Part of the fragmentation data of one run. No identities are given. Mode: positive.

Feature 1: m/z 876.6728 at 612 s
m/z, rel_int
874.612, 50
874.570, 39
860.631, 36
859.623, 37
854.464, 42
612.464, 40
549.336, 54
537.404, 55
516.315, 42
464.300, 38
451.313, 54
445.298, 41
430.293, 100
387.372, 43
317.211, 34
285.149, 43
271.145, 32
213.086, 42
181.091, 44
175.086, 41
138.063, 39
133.086, 59

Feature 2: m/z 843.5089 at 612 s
m/z, rel_int
841.694, 12
841.559, 36
841.496, 16
840.601, 15
840.458, 9
839.580, 21
810.516, 11
808.524, 34
807.522, 100
805.507, 22
789.499, 10
603.464, 10
516.321, 11
497.309, 36
463.297, 13
459.342, 9
445.297, 14
435.265, 11
431.298, 9
430.299, 11
313.271, 10
139.083, 20

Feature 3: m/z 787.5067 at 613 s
m/z, rel_int
787.496, 100
784.544, 4
623.462, 4
622.481, 4
536.299, 7
535.285, 8
495.278, 5
494.276, 5
493.277, 13
446.308, 6
430.291, 4
357.146, 4
335.253, 8
314.278, 4
313.273, 4
309.245, 5
291.207, 6
274.184, 5
184.076, 6
181.123, 4
151.090, 4
145.054, 5

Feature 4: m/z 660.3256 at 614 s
m/z, rel_int
660.316, 64
658.506, 10
658.413, 6
657.464, 7
641.298, 5
537.275, 5
536.272, 26
535.268, 100
534.261, 88
533.247, 6
518.263, 8
463.238, 5
462.240, 16
461.232, 17
447.301, 6
305.165, 6
273.220, 8
244.168, 6
211.090, 5
186.130, 6
132.081, 6
69.003, 5

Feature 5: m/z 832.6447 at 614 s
m/z, rel_int
832.635, 100
830.570, 22
830.514, 12
829.523, 21
612.228, 12
605.478, 12
593.318, 13
557.377, 13
547.230, 13
522.318, 15
521.305, 14
486.401, 12
445.300, 17
351.262, 15
349.232, 12
313.276, 19
284.136, 12
239.239, 18
198.148, 13
177.112, 16
165.128, 14
95.103, 11

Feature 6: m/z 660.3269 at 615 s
m/z, rel_int
660.319, 100
658.480, 4
657.304, 3
656.303, 4
642.902, 3
568.234, 3
537.272, 6
536.272, 32
535.374, 4
535.270, 82
534.261, 76
519.240, 4
517.260, 8
463.240, 4
462.239, 7
461.232, 18
447.298, 3
447.220, 9
389.264, 3
273.188, 6
215.147, 3
109.029, 3

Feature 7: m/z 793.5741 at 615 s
m/z, rel_int
793.564, 100
791.506, 3
790.620, 3
790.510, 3
789.684, 2
789.614, 2
789.509, 4
786.484, 2
601.441, 2
585.457, 2
549.260, 3
534.334, 2
532.411, 3
531.402, 2
494.283, 2
313.266, 4
277.123, 3
269.171, 2
184.071, 3
161.133, 4
104.126, 3
95.085, 2

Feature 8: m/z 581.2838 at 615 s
m/z, rel_int
581.277, 100
553.283, 10
552.543, 7
551.259, 11
550.252, 46
549.251, 42
537.253, 8
495.268, 8
494.264, 9
493.257, 10
478.234, 11
477.264, 7
476.220, 20
449.235, 12
420.219, 10
407.224, 7
348.213, 9
292.155, 13
274.136, 8
259.202, 10
246.150, 9
228.137, 15

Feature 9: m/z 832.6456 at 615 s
m/z, rel_int
832.641, 100
830.543, 12
829.719, 9
829.514, 17
816.610, 12
815.632, 9
657.514, 9
605.472, 10
549.234, 12
533.283, 8
526.606, 12
521.297, 14
516.321, 15
499.330, 16
445.301, 8
430.279, 8
411.310, 9
349.257, 13
314.278, 13
313.269, 18
265.164, 12
133.083, 14

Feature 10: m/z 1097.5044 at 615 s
m/z, rel_int
1095.663, 2
986.393, 2
603.400, 2
602.369, 3
584.414, 3
571.239, 5
551.259, 7
550.252, 30
549.490, 2
549.249, 100
537.270, 6
536.272, 17
535.269, 26
534.281, 3
534.241, 2
533.256, 3
522.261, 3
521.250, 8
503.248, 3
313.275, 3
210.144, 2
133.098, 2

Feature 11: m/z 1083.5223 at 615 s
m/z, rel_int
537.278, 9
536.274, 43
535.271, 100
534.258, 6
533.256, 17

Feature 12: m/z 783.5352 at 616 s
m/z, rel_int
781.520, 33
625.439, 40
621.476, 37
605.485, 26
604.461, 54
603.461, 91
602.450, 27
601.441, 49
586.451, 30
585.451, 56
535.285, 40
493.279, 54
365.243, 28
313.273, 100
312.254, 30
311.260, 31
291.197, 41
275.201, 34
273.183, 35
259.212, 33
183.066, 27
121.101, 26

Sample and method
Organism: Cyanobacteria
Acquired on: maXis
Preparation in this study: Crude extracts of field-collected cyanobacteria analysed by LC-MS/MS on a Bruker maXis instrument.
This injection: material: field-collected marine cyanobacteria crude extract; method: maXis LC-MS/MS
Project: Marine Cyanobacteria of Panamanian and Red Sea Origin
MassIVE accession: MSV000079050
